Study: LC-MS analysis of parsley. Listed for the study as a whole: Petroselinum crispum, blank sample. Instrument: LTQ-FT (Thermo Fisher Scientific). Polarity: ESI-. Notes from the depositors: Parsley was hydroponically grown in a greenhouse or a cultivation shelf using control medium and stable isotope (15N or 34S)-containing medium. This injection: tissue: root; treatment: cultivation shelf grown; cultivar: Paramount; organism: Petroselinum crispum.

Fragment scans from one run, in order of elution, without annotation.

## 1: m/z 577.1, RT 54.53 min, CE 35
203.0   1
373.1   100

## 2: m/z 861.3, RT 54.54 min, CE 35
283.2   5
297.1   1
309.2   3
310.3   1
311.1   2
315.2   3
324.2   2
325.2   4
327.2   7
339.2   5
341.2   2
344.2   3
359.2   25
373.2   5
383.1   2
400.5   1
401.2   6
415.3   2
429.3   2
431.2   2
443.2   35
457.1   1
471.0   2
488.0   2
503.2   100
517.2   9
781.3   2
816.3   3
817.4   1
829.2   10
843.3   4
846.3   2

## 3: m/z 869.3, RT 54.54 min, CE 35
254.0   8
272.2   20
289.2   2
291.3   28
304.2   32
306.2   8
307.2   1
308.2   4
322.6   1
323.2   5
329.3   2
355.3   5
369.2   2
426.1   1
433.4   2
507.6   1
518.3   2
546.3   1
554.6   1
561.6   2
562.3   9
564.4   33
578.2   4
592.2   2
596.3   100
692.4   2
722.3   4
740.4   83
765.1   3
817.5   2
824.3   2
825.3   7
839.4   1
850.7   12
851.5   49
852.4   1

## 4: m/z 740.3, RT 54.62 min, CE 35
210.1   1
254.2   15
272.1   22
304.1   2
306.2   18
353.1   1
397.3   1
431.2   1
433.2   1
435.4   2
467.1   1
493.4   1
509.3   1
511.3   2
534.6   2
546.2   3
564.3   100
592.3   1
611.4   1
622.3   13
636.4   1
639.9   1
640.5   11
660.3   7
662.5   1
664.4   1
666.5   1
678.4   6
680.3   15
686.5   1
692.3   11
695.6   2
696.4   19
704.2   69
717.8   1
722.2   64

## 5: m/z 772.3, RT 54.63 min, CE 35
254.2   1
272.2   3
306.2   3
563.5   1
564.4   11
587.2   2
588.3   2
623.9   1
652.3   3
692.3   3
694.4   1
704.1   3
722.2   11
727.5   11
728.4   4
736.6   2
740.2   100
754.4   8
756.0   1

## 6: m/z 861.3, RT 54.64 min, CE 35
266.3   1
279.3   1
283.2   3
296.9   1
306.1   1
309.3   2
311.0   2
313.2   4
315.0   2
325.3   7
327.1   7
339.3   6
359.1   25
373.1   4
401.2   12
413.7   2
429.2   2
443.2   42
457.1   3
471.3   3
488.1   1
503.2   100
506.2   1
513.3   2
517.4   5
531.3   1
539.3   1
798.3   2
815.3   3
816.2   8
817.3   2
819.4   2
829.3   10
831.1   3
843.4   2
846.1   2

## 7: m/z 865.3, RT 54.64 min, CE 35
311.1   57
343.2   8
356.7   3
357.3   22
361.3   2
375.4   2
397.4   3
411.2   16
445.1   2
491.4   2
502.6   2
503.2   7
505.3   61
506.5   5
507.2   16
517.2   25
521.2   2
535.2   46
539.2   6
553.2   100
563.4   2
667.2   2
695.3   2
697.2   4
703.0   2
817.4   2
819.2   2
821.5   3
827.6   3
829.3   3
832.3   2
834.4   4
842.9   2
846.4   14
847.4   6
850.4   2

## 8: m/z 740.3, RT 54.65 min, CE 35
254.2   11
255.3   4
272.1   22
273.1   3
306.2   16
307.2   5
400.4   3
416.2   5
468.2   2
511.5   5
531.6   3
545.4   5
547.4   5
563.2   3
564.4   37
565.3   69
579.4   3
594.4   4
605.4   4
621.4   3
622.4   4
623.4   14
639.4   5
641.3   14
643.3   4
663.5   2
666.8   2
679.5   8
681.3   10
687.7   2
693.3   17
695.5   2
696.4   7
697.4   35
705.3   75
723.2   100

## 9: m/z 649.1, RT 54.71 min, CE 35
267.3   1
290.3   1
313.3   2
366.1   2
383.1   4
401.3   1
430.2   2
446.0   2
449.3   1
458.3   2
473.5   9
479.2   2
496.0   2
505.3   3
514.2   1
517.4   2
520.5   3
530.2   1
559.2   3
561.3   2
563.4   2
569.2   3
571.4   4
572.1   1
587.7   5
589.4   4
590.3   2
602.8   2
603.6   5
604.7   16
605.4   100
611.4   2
617.7   3
630.4   6
631.4   4
640.0   2

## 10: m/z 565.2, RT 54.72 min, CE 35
256.1   4
269.1   5
270.1   6
271.1   20
300.2   2
308.9   2
312.2   4
314.1   11
315.1   29
324.2   7
342.1   7
353.0   2
355.2   5
357.2   3
368.1   6
369.2   63
371.2   2
385.2   37
386.2   23
461.3   6
473.3   4
491.3   40
503.1   6
505.3   8
517.2   4
520.2   2
521.4   13
529.3   2
535.3   100
547.2   8

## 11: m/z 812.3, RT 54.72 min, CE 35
254.1   1
288.2   1
360.1   1
375.2   3
417.2   2
442.3   3
470.1   2
486.2   10
504.2   33
520.2   3
538.3   21
576.2   1
636.2   1
665.3   2
683.3   1
722.1   1
740.3   6
742.3   1
750.5   1
760.3   2
767.4   2
768.4   2
776.3   6
778.2   2
794.3   100

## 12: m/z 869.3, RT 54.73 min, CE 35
254.1   6
272.1   15
273.2   1
286.1   3
291.2   30
292.3   4
304.1   27
305.2   4
306.1   6
323.2   7
389.2   2
444.2   2
467.1   3
479.2   3
546.3   3
562.2   6
563.1   2
564.3   28
565.4   4
578.3   4
579.3   2
593.2   2
596.3   100
597.4   19
673.3   5
674.2   2
722.3   3
723.4   2
740.3   63
741.4   22
825.3   7
826.5   3
833.3   3
839.2   2
851.3   48
852.4   16

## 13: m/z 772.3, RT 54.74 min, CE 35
306.1   12
308.1   2
325.2   2
417.2   2
431.1   2
447.9   1
541.3   2
546.5   2
547.3   2
564.3   18
566.1   2
588.2   3
592.6   2
593.5   1
596.3   7
634.5   5
645.8   7
652.5   9
654.2   2
662.5   3
666.2   2
680.2   7
685.3   2
686.4   2
692.5   6
704.2   2
720.4   2
722.2   19
727.6   10
728.5   12
736.2   3
738.5   2
740.1   100
740.7   2
754.4   23
755.4   2

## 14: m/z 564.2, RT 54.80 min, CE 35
269.1   20
270.1   24
369.3   1
395.3   3
431.1   1
432.3   5
444.1   3
468.4   3
486.2   8
502.2   2
518.3   2
520.3   100
535.2   2
546.2   1

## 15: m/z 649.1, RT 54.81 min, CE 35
225.2   1
306.3   2
311.3   1
313.1   2
322.2   2
337.2   1
353.2   2
375.4   2
384.3   2
396.6   2
417.2   7
442.2   2
463.4   3
473.4   2
475.7   2
487.4   2
500.5   1
518.4   2
527.4   1
549.5   2
553.3   1
558.3   2
564.6   3
587.3   3
588.8   2
599.8   2
602.1   17
603.2   8
605.2   100
605.9   2
607.2   1
612.0   3
620.2   1
626.5   5
631.4   6
634.7   2

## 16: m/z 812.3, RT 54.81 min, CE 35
375.3   3
378.3   1
417.3   2
442.2   3
452.2   2
460.3   3
470.3   2
486.3   10
504.3   34
520.3   3
538.3   19
576.4   2
665.2   1
740.4   10
760.3   2
767.1   2
768.3   2
776.4   6
778.4   2
794.3   100

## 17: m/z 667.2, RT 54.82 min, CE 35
205.1   3
219.2   14
220.2   4
279.1   4
292.2   10
293.2   4
295.1   3
296.2   9
297.2   7
306.2   6
307.2   12
308.2   13
311.1   100
312.1   30
322.1   14
323.2   31
324.2   12
325.2   30
326.2   15
327.2   6
337.2   83
338.1   39
341.2   10
342.2   4
355.2   37
356.2   18
517.3   19
518.4   10
623.3   3
624.4   6
637.3   63
638.3   77
639.4   5
640.5   6
649.3   34
650.3   35

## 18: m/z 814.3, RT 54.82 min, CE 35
288.1   3
306.2   1
323.2   2
341.3   2
375.2   6
383.3   2
409.2   4
442.3   2
452.3   2
468.1   2
470.2   2
486.2   14
487.3   4
488.3   1
504.2   41
505.2   14
506.2   6
520.3   13
521.3   1
538.2   100
539.2   9
540.3   4
545.3   6
546.4   2
563.4   3
632.4   3
685.1   2
741.3   5
742.3   4
751.4   1
769.3   1
777.3   5
778.3   3
780.4   3
795.3   67
796.3   53

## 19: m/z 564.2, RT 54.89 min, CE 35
269.2   2
270.2   1
395.3   2
468.3   2
486.4   5
502.3   3
520.3   100

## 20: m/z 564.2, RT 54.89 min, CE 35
270.0   1
271.2   2
315.2   3
369.3   5
385.3   3
386.2   2
396.3   2
469.4   2
486.4   2
487.4   5
491.3   5
502.2   2
503.3   5
520.3   35
521.3   100
535.3   9
547.2   2

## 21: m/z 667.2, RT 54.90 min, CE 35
205.1   1
218.2   1
219.1   11
263.1   1
279.3   1
291.1   2
292.1   7
295.2   3
296.2   4
297.3   1
306.2   3
307.2   9
308.1   4
311.2   72
313.3   2
322.1   18
323.1   24
325.2   30
327.2   5
337.2   72
341.2   8
355.2   35
399.2   1
485.2   1
499.2   1
517.4   19
607.2   1
620.3   1
621.3   2
623.3   4
624.5   2
635.3   2
637.4   100
639.3   9
649.3   50
652.4   4

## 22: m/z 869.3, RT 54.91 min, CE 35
254.2   1
272.1   18
286.2   2
289.3   1
291.3   39
304.1   26
306.1   5
323.2   10
341.3   2
444.1   1
467.3   4
468.3   2
479.3   4
518.5   1
540.4   2
546.3   2
562.4   2
564.3   30
575.3   1
578.3   6
592.2   12
593.1   4
596.2   100
598.5   2
673.3   6
722.2   6
740.3   66
778.6   1
794.4   2
821.4   2
824.3   2
825.3   7
833.6   2
839.5   2
850.3   7
851.4   47

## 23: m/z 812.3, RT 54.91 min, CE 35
375.1   3
417.3   2
442.3   2
452.0   1
460.3   2
468.3   1
486.3   13
504.3   33
520.3   3
538.2   21
576.2   2
665.4   1
683.4   2
692.2   1
722.4   1
740.4   7
760.4   2
767.1   2
768.4   2
776.3   6
778.5   2
794.3   100

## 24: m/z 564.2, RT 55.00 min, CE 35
269.1   2
270.2   1
395.2   2
468.3   2
486.4   5
502.3   3
520.3   100

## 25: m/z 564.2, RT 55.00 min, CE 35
269.1   1
270.1   1
271.1   2
369.2   2
385.2   1
396.3   2
433.2   1
468.4   1
469.4   2
486.3   1
487.4   5
491.3   2
502.6   1
503.4   4
520.3   24
521.3   100
535.3   4

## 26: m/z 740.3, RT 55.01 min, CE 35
254.1   4
272.1   12
291.2   1
306.1   24
367.4   1
468.3   2
546.1   1
563.3   2
564.3   100
622.1   3
638.4   1
640.3   4
660.3   2
678.3   2
680.2   3
692.4   14
695.5   5
696.3   9
704.3   25
721.5   7
722.2   22

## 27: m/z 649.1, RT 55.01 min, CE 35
272.4   1
313.2   4
319.0   3
338.2   1
376.2   1
381.2   2
417.1   3
446.3   1
473.4   2
481.5   1
501.9   1
505.5   3
535.3   2
542.0   2
547.0   3
553.4   5
559.3   2
561.6   3
563.4   1
566.4   2
586.4   5
589.4   5
600.5   2
602.2   21
603.3   43
605.3   100
607.2   3
610.5   1
617.4   2
626.6   1
628.5   4
629.4   3
630.8   6
646.8   3

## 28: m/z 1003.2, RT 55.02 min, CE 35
342.1   7
388.4   11
455.3   4
538.3   8
609.1   3
623.3   15
684.6   3
765.0   5
766.2   3
773.7   4
794.3   7
795.9   4
810.6   7
826.2   6
826.8   9
843.5   31
844.5   5
850.5   3
855.4   13
865.5   6
873.3   100
874.2   10
882.1   3
905.4   16
916.2   9
923.2   6
924.3   7
935.2   6
942.9   6
952.3   29
959.0   44
970.3   26
971.4   4
973.2   10
984.2   18
985.2   9

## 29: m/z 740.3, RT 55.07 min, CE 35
254.1   4
254.9   2
272.1   10
273.1   5
306.1   16
307.2   6
371.2   1
388.4   3
436.2   2
449.4   1
546.4   1
547.4   2
563.6   2
564.3   31
565.3   100
623.1   3
637.3   1
639.3   2
641.2   4
643.5   2
661.3   4
679.4   4
680.4   1
681.1   1
693.2   20
696.4   1
697.4   5
704.8   6
705.4   24
723.1   37

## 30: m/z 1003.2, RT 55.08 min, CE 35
329.9   15
360.1   7
488.0   13
537.7   9
546.1   16
632.4   7
785.0   16
789.4   12
794.3   53
808.6   10
826.2   31
828.5   14
841.6   9
852.4   11
855.5   22
856.4   15
864.6   9
873.4   61
874.5   39
884.3   22
893.3   10
908.4   12
914.2   9
916.9   12
922.4   20
934.6   7
956.4   26
958.4   29
959.6   33
967.4   18
970.3   100
970.9   7
973.3   19
976.0   30
984.2   13
984.8   13

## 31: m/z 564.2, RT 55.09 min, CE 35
269.2   7
270.1   3
271.2   4
272.3   2
342.4   1
369.2   3
385.2   1
386.1   2
396.2   2
431.2   1
433.4   2
469.4   4
479.2   1
487.4   5
491.3   2
503.4   4
507.7   1
517.1   1
519.3   3
520.4   11
521.3   100
535.4   6
547.2   3

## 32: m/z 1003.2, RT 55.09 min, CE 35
322.1   11
371.3   10
441.3   28
539.2   16
613.6   10
686.6   11
697.7   16
744.7   9
786.4   13
795.5   11
825.2   11
842.5   13
844.0   14
856.4   27
874.1   16
882.4   21
883.4   8
906.9   29
907.7   36
908.6   8
915.7   12
935.3   14
937.6   22
941.5   8
943.4   16
954.5   10
957.9   26
959.8   34
960.6   9
964.5   25
971.3   100
981.3   42
982.4   10
985.4   22
986.5   28
988.7   9

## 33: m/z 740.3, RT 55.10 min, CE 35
254.1   3
255.2   3
272.2   11
273.1   5
274.2   3
289.5   2
306.2   7
307.2   7
308.3   6
368.3   2
389.4   1
427.8   2
451.4   1
469.4   1
512.5   3
548.4   3
564.3   23
565.4   51
566.2   100
572.4   1
623.6   2
624.4   3
640.4   2
641.6   2
642.5   5
662.2   2
680.6   2
682.0   6
688.5   1
694.3   21
697.8   4
698.4   8
704.6   4
706.3   32
723.6   11
724.4   25

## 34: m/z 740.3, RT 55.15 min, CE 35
254.1   3
255.1   2
272.1   11
273.2   7
291.3   2
306.1   10
307.3   5
387.0   1
547.3   2
564.3   31
565.2   100
623.4   2
641.5   3
661.4   3
663.4   1
679.3   4
680.6   1
681.4   2
687.3   1
692.4   3
693.4   16
697.4   3
704.8   6
705.4   19
722.7   11
723.5   21

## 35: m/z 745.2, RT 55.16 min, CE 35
269.1   40
311.1   1
431.2   2
475.4   10
545.2   100
563.3   5
625.4   2
700.5   2
701.4   2
727.3   2

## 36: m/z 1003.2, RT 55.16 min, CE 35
296.9   17
378.3   15
399.3   21
457.6   19
502.7   46
504.3   42
538.3   32
577.5   14
652.2   17
668.5   20
712.6   23
785.1   33
794.4   39
795.3   16
808.6   15
826.3   46
829.5   14
852.2   19
873.1   44
873.7   24
884.5   21
885.4   18
908.0   18
914.3   30
918.0   26
938.3   29
945.4   17
953.2   28
956.0   25
958.5   64
959.5   31
964.8   23
966.8   15
970.0   85
984.6   100
985.5   23

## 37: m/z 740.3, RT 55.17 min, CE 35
254.1   5
256.3   1
272.2   10
273.3   5
289.3   1
290.2   1
306.2   8
307.2   5
308.1   6
351.3   2
387.2   2
419.5   1
512.5   1
519.3   2
547.2   2
548.3   2
564.3   23
565.5   62
566.3   100
624.4   2
641.7   3
642.4   5
644.4   3
662.4   2
676.4   1
680.5   2
681.2   2
682.3   3
693.7   9
694.3   16
696.3   1
697.4   1
698.3   6
706.2   48
723.5   11
724.2   29

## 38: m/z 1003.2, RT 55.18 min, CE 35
291.4   39
420.4   17
454.6   100
484.6   33
538.2   16
549.3   26
613.4   52
616.2   15
639.2   23
690.7   17
693.2   42
734.4   36
735.6   23
763.3   41
770.8   38
812.2   37
827.6   18
874.5   72
883.6   42
884.4   62
908.4   36
911.6   41
918.5   31
925.5   20
929.2   21
932.2   17
938.2   38
951.4   18
953.5   16
959.9   37
960.6   82
967.3   16
971.0   35
972.2   28
985.6   56
989.4   34

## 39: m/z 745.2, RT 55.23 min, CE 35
269.1   42
431.3   3
475.3   10
545.2   100
546.2   1
563.2   7
625.3   3
727.5   1

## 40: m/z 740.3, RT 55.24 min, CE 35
254.1   5
255.1   2
272.2   14
273.2   4
291.5   2
306.1   20
307.3   4
433.5   2
449.2   1
546.4   2
547.3   2
564.3   76
565.3   100
579.4   1
587.3   1
622.4   2
623.4   4
639.5   1
640.4   3
641.3   5
643.5   2
645.7   1
661.4   3
675.0   1
678.3   2
681.3   3
692.2   6
693.3   15
696.4   2
697.4   4
704.4   9
705.3   29
707.3   1
711.1   1
722.2   12
723.3   39
